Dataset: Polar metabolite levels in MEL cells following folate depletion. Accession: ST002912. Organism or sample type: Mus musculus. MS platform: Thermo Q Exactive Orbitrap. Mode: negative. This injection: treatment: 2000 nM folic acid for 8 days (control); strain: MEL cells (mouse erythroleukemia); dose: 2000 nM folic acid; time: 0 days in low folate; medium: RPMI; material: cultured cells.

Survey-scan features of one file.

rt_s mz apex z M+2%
1194 812.561 5.5e4 - -
1194 434.796 5.5e4 - -
1194 522.756 5.4e4 - -
1194 660.671 4.3e4 - -
1194 357.796 4.2e4 - -
1194 888.473 3.7e4 - -
1194 160.882 3.6e4 - -
1194 94.030 2.8e4 - -
1196 162.954 2.4e5 - -
1196 574.688 1.6e5 - -
1196 242.896 1.5e5 - -
1196 360.863 1.1e5 - -
1196 652.600 1.1e5 - -
1196 270.849 6.4e4 - -
1196 376.800 5.7e4 - -
1196 478.728 4.9e4 - -
1196 252.893 4.8e4 - -
1196 910.454 4.8e4 - -
1196 214.937 4.6e4 - -
1196 540.727 3.1e4 - -
1197 438.773 4.8e5 - -
1197 172.926 4.7e5 - -
1197 300.860 2.6e5 - -
1197 612.646 2.3e5 1 -
1197 296.825 1.2e5 - -
1197 238.885 1.1e5 - -
1197 236.852 1.0e5 - -
1197 334.839 1.0e5 - -
1197 141.974 1.0e5 - -
1197 97.984 9.9e4 - -
1197 440.772 7.5e4 - -
1197 616.642 6.6e4 - -
1197 774.541 6.1e4 - -
1197 736.583 6.0e4 - -
1197 872.499 5.8e4 - -
1197 401.786 5.6e4 - -
1197 696.599 5.1e4 - -
1197 638.689 5.0e4 - -
1197 90.936 5.0e4 - -
1197 752.559 5.0e4 - -
